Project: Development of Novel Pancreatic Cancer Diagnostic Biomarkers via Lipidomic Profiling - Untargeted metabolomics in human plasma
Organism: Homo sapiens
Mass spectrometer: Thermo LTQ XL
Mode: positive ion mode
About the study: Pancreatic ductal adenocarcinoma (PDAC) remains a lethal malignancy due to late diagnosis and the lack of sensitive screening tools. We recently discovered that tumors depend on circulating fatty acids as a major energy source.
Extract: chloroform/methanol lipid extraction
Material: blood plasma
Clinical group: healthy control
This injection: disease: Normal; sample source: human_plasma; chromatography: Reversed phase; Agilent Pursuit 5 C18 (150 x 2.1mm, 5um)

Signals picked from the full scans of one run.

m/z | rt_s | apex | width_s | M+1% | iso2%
542.320 | 232 | 8.3e5 | 3 | - | -
316.320 | 234 | 1.3e6 | 12 | - | -
478.292 | 234 | 9.0e5 | 2 | - | -
288.268 | 238 | 1.4e6 | 5 | - | -
214.252 | 238 | 1.1e6 | 7 | - | -
281.171 | 238 | 6.1e5 | 2 | - | -
522.353 | 240 | 6.7e5 | 3 | - | -
518.320 | 241 | 1.2e6 | 12 | - | -
496.338 | 243 | 2.4e7 | 7 | 27 | 4
522.353 | 249 | 1.1e7 | 4 | 27 | -
544.336 | 249 | 8.0e5 | 3 | - | -
230.247 | 249 | 4.9e6 | 20 | 15 | -
365.302 | 254 | 1.2e6 | 13 | - | -
326.312 | 254 | 9.0e5 | 6 | - | -
343.319 | 254 | 2.4e6 | 14 | - | -
316.320 | 254 | 1.8e6 | 10 | - | -
480.343 | 254 | 1.3e6 | 3 | - | -
318.315 | 254 | 1.1e6 | 9 | - | -
256.262 | 255 | 3.8e6 | 3 | - | -
301.140 | 255 | 3.0e6 | 20 | - | -
325.309 | 257 | 4.1e6 | 14 | - | -
510.354 | 257 | 1.6e6 | 7 | - | -
279.158 | 258 | 8.0e6 | 23 | 17 | -
205.085 | 258 | 1.7e6 | 23 | - | -
482.358 | 259 | 8.9e5 | 2 | - | -
282.278 | 260 | 2.4e6 | 4 | - | -
228.231 | 262 | 5.0e6 | 4 | - | -
270.278 | 262 | 1.3e6 | 3 | - | -
269.225 | 262 | 1.0e6 | 2 | - | -
281.171 | 265 | 5.5e5 | 2 | - | -
284.294 | 266 | 7.9e5 | 2 | - | -
546.351 | 267 | 4.6e6 | 4 | 30 | -
524.369 | 270 | 1.4e7 | 5 | 27 | 5
298.309 | 273 | 5.9e6 | 4 | 19 | -
242.247 | 276 | 1.4e6 | 3 | - | -
270.278 | 276 | 7.1e6 | 3 | 19 | -
324.325 | 277 | 8.4e5 | 2 | - | -
325.309 | 281 | 7.7e5 | 3 | - | -
413.265 | 282 | 6.6e6 | 7 | 24 | -
284.294 | 282 | 4.5e6 | 3 | - | -
391.283 | 282 | 2.7e7 | 7 | 26 | -
149.023 | 282 | 1.9e6 | 9 | - | -
473.316 | 285 | 2.5e6 | 4 | - | -
310.310 | 286 | 7.4e6 | 3 | 23 | -
371.315 | 286 | 5.8e6 | 4 | 23 | -
393.296 | 286 | 1.8e6 | 3 | - | -
510.390 | 286 | 1.5e6 | 2 | - | -
424.341 | 287 | 1.9e6 | 12 | - | -
312.325 | 288 | 3.5e6 | 4 | - | -
298.309 | 289 | 2.0e6 | 4 | - | -
256.262 | 290 | 2.8e7 | 4 | 18 | -
336.325 | 292 | 3.9e6 | 4 | 24 | -
311.305 | 294 | 6.7e5 | 3 | - | -
312.325 | 294 | 1.5e6 | 4 | - | -
104.115 | 297 | 4.7e5 | 11 | - | -
325.309 | 298 | 4.0e5 | 4 | - | -
326.340 | 300 | 1.2e7 | 4 | 23 | -
209.051 | 302 | 3.4e5 | 6 | - | -
280.262 | 302 | 7.5e5 | 3 | - | -
298.309 | 304 | 9.7e6 | 4 | 20 | -
270.278 | 304 | 2.7e6 | 3 | - | -
280.161 | 304 | 1.0e6 | 7 | - | -
195.035 | 304 | 4.8e5 | 17 | - | -
320.291 | 305 | 7.6e5 | 3 | - | -
352.356 | 306 | 1.6e6 | 4 | - | -
340.356 | 307 | 5.9e5 | 2 | - | -
244.262 | 307 | 5.8e5 | 7 | - | -
301.140 | 307 | 2.5e6 | 7 | - | -
312.325 | 307 | 9.8e5 | 4 | - | -
281.171 | 308 | 5.3e5 | 4 | - | -
360.322 | 312 | 8.2e6 | 6 | 22 | -
457.340 | 312 | 1.6e6 | 6 | - | -
338.341 | 312 | 3.5e7 | 6 | 25 | 3
435.358 | 312 | 9.0e6 | 6 | 27 | -
675.674 | 312 | 3.0e6 | 5 | 45 | -
772.692 | 312 | 9.4e5 | 3 | - | -
323.233 | 314 | 7.5e5 | 4 | - | -
340.356 | 317 | 5.8e6 | 4 | 24 | -
391.283 | 318 | 1.3e6 | 7 | - | -
284.293 | 319 | 2.3e7 | 6 | 19 | -
279.158 | 320 | 7.4e6 | 30 | 16 | -
205.085 | 320 | 1.4e6 | 30 | - | -
149.023 | 321 | 7.5e5 | 29 | - | -
366.321 | 321 | 1.2e6 | 4 | - | -
408.388 | 321 | 5.3e5 | 7 | - | -
407.384 | 323 | 2.2e6 | 13 | - | -
298.309 | 323 | 8.3e5 | 4 | - | -
195.035 | 325 | 4.8e5 | 50 | - | -
340.320 | 325 | 4.6e5 | 6 | - | -
135.101 | 332 | 3.9e5 | 4 | - | -
83.046 | 332 | 5.1e5 | 54 | - | -
372.292 | 332 | 4.5e5 | 10 | - | -
209.051 | 332 | 4.3e5 | 54 | - | -
308.293 | 335 | 1.2e6 | 4 | - | -
281.171 | 335 | 8.0e5 | 29 | - | -
157.083 | 335 | 4.0e5 | 16 | - | -
301.140 | 338 | 3.5e6 | 30 | - | -
429.371 | 338 | 1.2e6 | 4 | - | -
586.436 | 338 | 4.9e5 | 2 | - | -
340.356 | 341 | 2.1e6 | 4 | 23 | -
302.143 | 341 | 6.2e5 | 27 | - | -
400.341 | 343 | 1.3e6 | 19 | - | -
366.371 | 343 | 1.7e6 | 4 | - | -
675.541 | 346 | 2.9e6 | 5 | 41 | -
701.556 | 352 | 2.4e6 | 6 | 39 | -
242.283 | 353 | 4.7e6 | 16 | 17 | -
442.352 | 355 | 2.3e6 | 5 | 25 | -
258.278 | 357 | 2.9e7 | 23 | 18 | 1
280.161 | 357 | 4.5e5 | 14 | - | -
281.171 | 357 | 3.7e5 | 10 | - | -
259.189 | 358 | 8.3e5 | 16 | - | -
426.356 | 359 | 1.0e6 | 15 | - | -
730.537 | 361 | 4.6e5 | 4 | - | -
689.558 | 363 | 1.1e6 | 5 | 37 | -
756.551 | 366 | 4.6e5 | 5 | - | -
780.552 | 369 | 6.2e5 | 6 | 48 | -
494.564 | 372 | 3.3e5 | 11 | - | -
185.092 | 373 | 3.6e5 | 20 | - | -
782.567 | 374 | 3.1e5 | 5 | - | -
756.551 | 374 | 3.0e5 | 5 | - | -
143.045 | 374 | 2.1e5 | 14 | - | -
663.451 | 378 | 1.9e5 | 4 | - | -
703.572 | 379 | 2.4e6 | 5 | 42 | 9
806.566 | 385 | 4.5e5 | 7 | 51 | -
732.552 | 387 | 1.4e5 | 4 | - | -
301.140 | 387 | 1.2e5 | 7 | - | -
259.202 | 388 | 2.6e5 | 8 | - | -
209.051 | 388 | 1.2e5 | 9 | - | -
195.035 | 388 | 1.2e5 | 8 | - | -
729.588 | 388 | 1.2e5 | 3 | - | -
782.567 | 391 | 6.6e5 | 6 | 46 | -
379.353 | 392 | 2.2e6 | 5 | 22 | -
759.570 | 396 | 3.6e5 | 11 | - | -
760.574 | 398 | 8.3e4 | 7 | - | -
758.566 | 399 | 7.6e5 | 11 | - | -
143.049 | 405 | 2.2e5 | 5 | - | -
259.281 | 406 | 7.3e5 | 14 | - | -
83.046 | 406 | 6.0e5 | 17 | - | -
185.092 | 406 | 3.7e5 | 15 | - | -
195.035 | 406 | 1.9e5 | 13 | - | -
209.051 | 406 | 2.5e5 | 14 | - | -
808.583 | 408 | 1.6e5 | 4 | - | -
272.294 | 412 | 2.3e5 | 13 | - | -
259.189 | 414 | 4.8e5 | 12 | - | -
792.587 | 415 | 2.8e5 | 3 | - | -
279.158 | 416 | 1.8e6 | 6 | 16 | -
301.140 | 416 | 1.6e6 | 5 | 16 | -
784.582 | 416 | 7.6e5 | 6 | 52 | -
259.281 | 416 | 3.6e5 | 12 | - | -
281.171 | 416 | 3.4e5 | 7 | - | -
205.085 | 416 | 3.2e5 | 10 | - | -
61.064 | 416 | 2.4e6 | 12 | - | -
810.598 | 417 | 2.7e5 | 3 | - | -
742.572 | 418 | 1.1e6 | 5 | 46 | -
369.350 | 419 | 6.8e5 | 4 | - | -
768.587 | 420 | 1.3e6 | 6 | 48 | -
772.581 | 420 | 5.6e5 | 6 | 50 | -
794.603 | 422 | 6.2e5 | 4 | 40 | -
731.603 | 422 | 5.6e5 | 5 | 39 | -
834.599 | 423 | 5.3e5 | 4 | 57 | -
760.583 | 431 | 9.9e5 | 8 | 43 | 11
185.092 | 435 | 4.3e5 | 7 | - | -
143.046 | 435 | 2.8e5 | 7 | - | -
157.061 | 435 | 1.3e5 | 4 | - | -
115.014 | 435 | 1.2e5 | 3 | - | -
810.598 | 436 | 3.6e5 | 7 | 49 | -
301.140 | 439 | 3.4e5 | 7 | - | -
83.046 | 439 | 4.4e5 | 11 | - | -
259.200 | 439 | 2.6e5 | 6 | - | -
281.171 | 439 | 1.2e5 | 4 | - | -
195.035 | 440 | 1.2e5 | 12 | - | -
786.598 | 449 | 8.4e5 | 15 | 44 | 13
143.045 | 455 | 2.7e5 | 5 | - | -
272.294 | 455 | 7.8e5 | 30 | - | -
185.092 | 455 | 4.5e5 | 9 | - | -
259.264 | 455 | 4.3e5 | 12 | - | -
135.101 | 455 | 2.3e5 | 7 | - | -
281.171 | 456 | 2.8e5 | 8 | - | -
149.023 | 456 | 2.2e5 | 5 | - | -
301.140 | 457 | 1.1e6 | 8 | - | -
421.400 | 458 | 2.5e5 | 5 | - | -
812.614 | 464 | 4.7e5 | 11 | 48 | -
122.125 | 468 | 5.6e5 | 44 | - | -
746.603 | 468 | 3.4e5 | 6 | - | -
480.512 | 469 | 1.3e6 | 11 | 33 | -
280.161 | 471 | 6.1e5 | 12 | - | -
195.035 | 471 | 3.8e5 | 34 | - | -
391.283 | 472 | 2.6e5 | 6 | - | -
205.085 | 472 | 7.1e5 | 12 | - | -
279.158 | 473 | 3.8e6 | 13 | - | -
259.281 | 473 | 3.9e5 | 19 | - | -
149.023 | 474 | 4.1e5 | 13 | - | -
259.189 | 475 | 1.2e6 | 15 | - | -
121.085 | 475 | 4.9e5 | 16 | - | -
796.619 | 475 | 4.2e5 | 5 | - | -
135.101 | 475 | 3.2e5 | 17 | - | -
199.169 | 475 | 2.4e5 | 6 | - | -
759.635 | 479 | 8.0e5 | 7 | 49 | -
785.650 | 480 | 3.1e5 | 7 | - | -
115.014 | 481 | 2.4e5 | 2 | - | -
185.092 | 486 | 8.6e5 | 13 | - | -
143.046 | 486 | 5.3e5 | 14 | - | -
115.014 | 486 | 2.4e5 | 5 | - | -
157.067 | 486 | 2.3e5 | 4 | - | -
788.615 | 487 | 4.7e5 | 10 | 46 | -
785.650 | 493 | 2.9e5 | 7 | - | -
811.667 | 496 | 5.4e5 | 11 | - | -
812.669 | 498 | 2.9e5 | 7 | - | -
270.315 | 505 | 4.4e6 | 13 | 19 | -
205.085 | 506 | 7.5e5 | 44 | - | -
259.189 | 507 | 1.1e6 | 27 | - | -
279.158 | 508 | 3.7e6 | 45 | 16 | -
286.309 | 508 | 2.0e7 | 38 | 20 | -
149.023 | 508 | 4.1e5 | 10 | - | -
259.254 | 520 | 4.6e5 | 5 | - | -
799.668 | 524 | 4.7e5 | 6 | - | -
508.543 | 529 | 1.7e6 | 11 | 38 | -
258.278 | 529 | 2.8e6 | 42 | - | -
259.212 | 529 | 8.8e5 | 16 | - | -
301.140 | 537 | 6.4e6 | 31 | 17 | -
281.171 | 537 | 1.3e6 | 33 | - | -
185.092 | 537 | 1.0e6 | 37 | - | -
309.203 | 537 | 6.0e5 | 19 | - | -
157.083 | 538 | 6.2e5 | 33 | - | -
143.064 | 539 | 8.8e5 | 34 | - | -
143.045 | 540 | 6.6e5 | 34 | - | -
83.046 | 541 | 1.5e6 | 25 | - | -
463.446 | 547 | 6.4e6 | 9 | 27 | -
787.666 | 552 | 5.4e5 | 14 | - | -
788.669 | 553 | 2.9e5 | 9 | - | -
813.683 | 554 | 7.7e5 | 24 | 53 | -
122.125 | 557 | 4.0e5 | 29 | - | -
259.200 | 560 | 7.0e5 | 11 | - | -
143.045 | 563 | 5.1e5 | 11 | - | -
143.049 | 567 | 5.3e5 | 7 | - | -
259.189 | 573 | 9.1e5 | 18 | - | -
143.045 | 574 | 5.8e5 | 9 | - | -
143.064 | 576 | 9.2e5 | 5 | - | -
259.211 | 585 | 8.1e5 | 5 | - | -
259.201 | 589 | 7.8e5 | 5 | - | -
801.683 | 594 | 6.0e5 | 8 | - | -
143.049 | 603 | 6.0e5 | 26 | - | -
259.189 | 605 | 1.0e6 | 40 | - | -
143.064 | 610 | 1.0e6 | 7 | - | -
536.575 | 612 | 6.5e5 | 10 | - | -
259.200 | 627 | 9.1e5 | 7 | - | -
815.698 | 638 | 6.7e5 | 10 | - | -
143.049 | 638 | 6.2e5 | 4 | - | -
143.045 | 646 | 7.0e5 | 10 | - | -
143.045 | 670 | 6.7e5 | 21 | - | -
143.045 | 677 | 6.5e5 | 9 | - | -
413.265 | 677 | 4.1e5 | 23 | - | -
205.085 | 685 | 7.8e5 | 408 | - | -
280.161 | 685 | 7.3e5 | 398 | - | -
143.050 | 685 | 7.3e5 | 5 | - | -
157.083 | 686 | 7.7e5 | 268 | - | -
143.045 | 692 | 7.1e5 | 4 | - | -
259.189 | 700 | 1.1e6 | 419 | - | -
143.045 | 700 | 6.8e5 | 3 | - | -
143.050 | 707 | 6.2e5 | 4 | - | -
143.045 | 719 | 6.1e5 | 6 | - | -
143.050 | 721 | 6.4e5 | 2 | - | -
143.045 | 725 | 6.3e5 | 4 | - | -
413.265 | 726 | 3.9e5 | 2 | - | -
279.158 | 729 | 4.2e6 | 407 | - | -
143.050 | 729 | 6.3e5 | 5 | - | -
143.045 | 737 | 7.2e5 | 11 | - | -
143.050 | 742 | 6.9e5 | 4 | - | -
413.265 | 742 | 4.4e5 | 86 | - | -
122.125 | 774 | 3.9e5 | 39 | - | -
122.125 | 804 | 3.7e5 | 4 | - | -
143.045 | 811 | 7.2e5 | 75 | - | -
122.125 | 811 | 3.6e5 | 3 | - | -
533.525 | 820 | 1.4e6 | 15 | 33 | -
143.045 | 833 | 7.6e5 | 38 | - | -
157.079 | 834 | 7.0e5 | 10 | - | -
157.083 | 840 | 7.9e5 | 11 | - | -
122.125 | 853 | 3.4e5 | 9 | - | -
157.082 | 854 | 7.3e5 | 9 | - | -
90.976 | 858 | 4.0e5 | 58 | - | -
157.083 | 860 | 6.7e5 | 5 | - | -
122.125 | 861 | 3.3e5 | 5 | - | -
143.045 | 864 | 6.8e5 | 8 | - | -
122.125 | 866 | 3.5e5 | 6 | - | -
143.048 | 871 | 7.3e5 | 8 | - | -
157.080 | 875 | 7.5e5 | 25 | - | -
143.045 | 881 | 7.3e5 | 11 | - | -
149.023 | 892 | 4.8e5 | 383 | - | -
143.045 | 898 | 7.5e5 | 12 | - | -
143.049 | 904 | 7.2e5 | 4 | - | -
281.171 | 905 | 1.9e6 | 316 | - | -
413.265 | 905 | 5.1e5 | 112 | - | -
143.045 | 910 | 8.0e5 | 58 | - | -
90.976 | 917 | 3.9e5 | 48 | - | -
309.203 | 919 | 8.7e5 | 302 | - | -
157.080 | 919 | 7.9e5 | 110 | - | -
122.125 | 947 | 3.2e5 | 14 | - | -
369.350 | 961 | 3.9e5 | 17 | - | -
369.350 | 973 | 2.8e5 | 3 | - | -
122.125 | 979 | 3.2e5 | 32 | - | -
157.079 | 994 | 7.1e5 | 4 | - | -
157.083 | 998 | 7.7e5 | 12 | - | -
90.976 | 998 | 3.9e5 | 14 | - | -
157.079 | 1013 | 8.3e5 | 4 | - | -
413.265 | 1021 | 4.8e5 | 54 | - | -
209.051 | 1027 | 5.9e5 | 491 | - | -
301.140 | 1032 | 1.0e7 | 70 | 17 | -
185.092 | 1037 | 1.4e6 | 488 | - | -
143.045 | 1037 | 9.0e5 | 73 | - | -
143.067 | 1040 | 1.8e6 | 422 | - | -
157.083 | 1040 | 9.2e5 | 26 | - | -
195.035 | 1040 | 6.4e5 | 15 | - | -
466.533 | 1048 | 1.0e6 | 12 | - | -
226.951 | 1055 | 2.6e6 | 9 | - | -
158.963 | 1055 | 2.4e6 | 9 | - | -
90.976 | 1055 | 2.4e6 | 10 | - | -
83.046 | 1057 | 4.3e6 | 14 | - | -
189.096 | 1064 | 3.2e7 | 8 | 11 | 14
205.074 | 1064 | 2.7e7 | 10 | 8 | -
145.017 | 1064 | 2.1e7 | 10 | - | -
161.065 | 1064 | 6.0e6 | 9 | - | -
191.022 | 1064 | 4.8e6 | 6 | - | -
258.997 | 1064 | 2.4e6 | 4 | - | -
177.043 | 1064 | 2.3e6 | 10 | - | -
147.050 | 1064 | 1.4e6 | 3 | - | -
129.039 | 1065 | 6.7e6 | 9 | - | -
274.974 | 1065 | 1.5e6 | 7 | - | -
280.162 | 1088 | 4.7e5 | 3 | - | -
121.122 | 1101 | 4.5e7 | 51 | - | -
62.068 | 1103 | 5.2e5 | 11 | - | -
280.162 | 1118 | 5.7e5 | 9 | - | -
62.068 | 1154 | 6.2e5 | 13 | - | -
